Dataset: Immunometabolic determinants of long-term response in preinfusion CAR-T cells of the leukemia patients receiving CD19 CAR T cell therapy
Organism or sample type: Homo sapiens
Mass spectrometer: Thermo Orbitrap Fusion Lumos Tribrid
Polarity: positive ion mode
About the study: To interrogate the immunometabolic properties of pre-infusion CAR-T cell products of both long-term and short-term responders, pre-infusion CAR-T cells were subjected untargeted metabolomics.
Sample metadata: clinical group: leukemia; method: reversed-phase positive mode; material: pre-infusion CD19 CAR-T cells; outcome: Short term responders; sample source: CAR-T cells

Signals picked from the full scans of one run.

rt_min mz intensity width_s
1.03 183.086 1.1e6 4
1.03 419.056 8.2e5 4
1.03 621.018 8.0e5 5
1.03 147.065 5.4e5 5
1.03 539.015 5.2e5 5
1.03 129.055 5.2e5 7
1.03 196.961 4.6e5 6
1.03 658.974 3.7e5 5
1.03 143.034 3.3e5 40
1.03 1001.108 2.3e5 3
1.03 102.055 2.1e5 5
1.03 185.117 1.9e5 13
1.03 444.986 1.9e5 3
1.03 255.101 1.8e5 2
1.03 117.066 1.8e5 7
1.04 125.023 1.1e6 5
1.04 903.133 7.8e5 3
1.04 881.151 5.1e5 3
1.04 185.190 4.4e5 30
1.04 510.007 3.9e5 4
1.04 517.032 3.3e5 5
1.04 143.107 2.9e5 129
1.04 1023.092 2.9e5 3
1.04 139.039 2.7e5 35
1.04 214.092 2.5e5 3
1.04 619.199 2.4e5 2
1.04 211.133 2.4e5 60
1.04 285.027 1.8e5 19
1.04 161.044 1.6e5 3
1.04 1099.089 1.6e5 2
1.04 500.138 1.5e5 2
1.04 979.129 1.5e5 3
1.05 115.039 1.3e6 5
1.05 183.053 7.1e5 4
1.05 171.138 4.7e5 120
1.05 153.091 4.4e5 136
1.05 127.075 4.2e5 6
1.05 176.139 4.2e5 4
1.05 113.060 4.0e5 32
1.05 125.060 4.0e5 126
1.05 111.044 3.8e5 32
1.05 341.108 3.5e5 4
1.05 511.014 3.2e5 3
1.05 181.122 2.7e5 30
1.05 109.065 2.2e5 161
1.05 305.085 1.9e5 5
1.06 404.176 1.2e6 4
1.06 197.066 7.8e5 4
1.06 447.068 6.8e5 3
1.06 131.081 5.0e5 6
1.06 324.059 4.1e5 4
1.06 123.117 3.6e5 31
1.06 718.995 2.4e5 5
1.06 495.042 2.0e5 6
1.06 158.081 2.0e5 25
1.06 227.201 1.7e5 29
1.06 532.996 1.6e5 5
1.07 131.118 1.5e6 5
1.07 346.041 2.9e5 4
1.07 181.086 2.0e5 57
1.07 169.159 1.6e5 13
1.08 167.055 1.3e6 158
1.08 137.059 4.3e5 183
1.08 167.107 4.3e5 133
1.08 135.117 4.1e5 31
1.08 113.023 3.8e5 31
1.08 141.091 3.7e5 159
1.08 141.055 3.0e5 161
1.08 371.079 2.9e5 9
1.08 171.101 2.4e5 72
1.08 358.135 2.3e5 6
1.08 179.143 2.1e5 72
1.08 122.060 1.8e5 105
1.08 165.164 1.8e5 36
1.08 154.131 1.7e5 52
1.09 363.090 7.4e5 5
1.09 145.068 6.9e5 188
1.09 115.050 5.5e5 158
1.09 167.048 5.0e5 4
1.09 151.024 4.9e5 134
1.09 359.029 4.3e5 181
1.09 127.075 4.1e5 4
1.09 489.115 3.7e5 3
1.09 115.075 3.3e5 32
1.09 155.070 3.3e5 152
1.09 155.107 3.1e5 133
1.09 137.096 2.7e5 83
1.09 183.102 2.6e5 31
1.09 117.055 2.3e5 179
1.09 177.040 1.9e5 30
1.09 241.216 1.7e5 28
1.09 247.058 1.6e5 6
1.09 119.086 1.5e5 22
1.10 109.101 5.8e5 68
1.10 139.075 5.2e5 181
1.10 347.094 3.4e5 5
1.10 150.044 2.6e5 22
1.10 127.112 2.4e5 181
1.10 213.148 2.3e5 61
1.10 133.101 1.6e5 30
